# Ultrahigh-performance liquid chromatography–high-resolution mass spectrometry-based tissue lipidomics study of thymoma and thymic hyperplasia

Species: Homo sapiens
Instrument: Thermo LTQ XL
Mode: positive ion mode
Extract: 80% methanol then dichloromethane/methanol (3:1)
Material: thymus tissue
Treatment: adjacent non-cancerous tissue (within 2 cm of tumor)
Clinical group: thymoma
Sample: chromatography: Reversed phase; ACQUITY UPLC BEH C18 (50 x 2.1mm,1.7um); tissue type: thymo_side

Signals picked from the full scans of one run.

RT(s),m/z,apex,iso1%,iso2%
900,536.575,4.4e4,32,-
900,812.697,4.2e4,-,-
900,598.576,1.7e4,-,-
900,915.703,1.3e4,-,-
900,665.691,7.6e3,-,-
901,938.778,2.4e4,60,-
901,843.733,9.7e3,-,-
901,273.494,9.2e3,-,-
901,889.688,8.2e3,-,-
901,983.810,7.2e3,-,-
902,953.719,1.7e4,-,-
902,931.679,8.9e3,-,-
902,779.658,7.8e3,-,-
903,938.748,1.6e4,-,-
903,780.671,1.1e4,-,-
903,816.731,1.1e4,-,-
904,861.736,1.5e4,-,-
904,786.657,8.2e3,-,-
905,949.788,8.6e3,-,-
906,338.333,1.4e4,-,-
906,384.329,1.3e4,-,-
906,429.391,7.6e3,-,-
906,913.735,7.5e3,-,-
907,911.732,2.3e4,-,-
907,636.628,2.0e4,39,-
907,794.686,1.5e4,66,-
907,982.807,1.0e4,-,-
907,102.129,8.4e3,-,-
907,906.729,8.0e3,44,-
907,596.596,7.5e3,-,-
909,880.732,8.8e3,-,-
910,934.806,4.4e4,51,17
910,961.825,2.2e4,-,-
910,662.643,1.7e4,49,-
910,804.683,7.3e3,-,-
911,908.790,2.9e4,48,18
911,880.714,1.9e4,58,-
911,170.066,4.7e4,-,-
911,958.806,4.2e4,-,-
911,935.729,2.3e4,-,-
911,879.747,1.4e4,-,-
911,936.762,1.3e4,-,-
911,925.688,1.1e4,69,-
911,835.719,7.8e3,-,-
912,960.821,2.8e4,-,-
912,893.719,2.5e4,-,-
912,786.635,9.9e3,45,-
913,812.652,1.4e4,-,-
913,647.557,1.1e4,40,-
913,275.212,8.1e3,-,-
913,820.701,7.6e3,-,-
913,615.574,7.5e3,-,-
914,660.663,1.1e4,41,-
914,790.671,8.4e3,-,-
914,273.254,7.4e3,-,-
915,856.714,2.0e4,53,-
915,227.164,1.0e4,-,-
915,608.633,1.0e4,36,-
915,834.717,9.9e3,-,-
915,934.744,7.4e3,-,-
916,137.046,3.5e4,-,-
916,679.707,2.6e4,43,-
916,830.707,2.5e4,-,-
916,864.741,1.6e4,78,-
916,144.102,1.3e4,-,-
916,1017.988,1.2e4,61,-
916,656.630,8.6e3,-,-
917,642.602,2.8e4,37,-
917,892.772,2.1e4,54,20
918,813.658,7.4e3,-,-
919,710.628,3.4e4,47,-
919,738.660,1.0e4,-,-
919,907.677,8.6e3,83,-
919,265.196,8.2e3,-,-
919,812.666,7.1e3,-,-
920,940.795,5.4e4,62,-
920,917.719,2.9e4,64,-
920,891.704,2.1e4,52,-
920,846.291,1.7e4,85,54
920,872.709,1.6e4,59,-
920,198.109,1.4e4,-,-
920,764.676,1.1e4,51,-
920,962.780,9.3e3,-,-
920,922.725,9.3e3,-,-
921,736.644,5.2e4,41,-
921,684.613,2.7e4,46,-
921,836.732,1.5e4,-,-
921,933.693,1.5e4,65,-
921,846.693,7.8e3,-,-
921,429.442,7.3e3,-,-
922,384.338,2.3e4,-,-
922,432.238,1.6e4,-,-
922,981.278,7.1e3,-,-
923,862.748,3.4e4,-,-
924,843.730,7.6e4,44,13
924,650.644,5.6e4,35,9
924,338.334,1.1e4,-,-
924,806.685,1.1e4,60,-
925,788.675,3.6e4,47,-
926,268.076,1.2e4,-,-
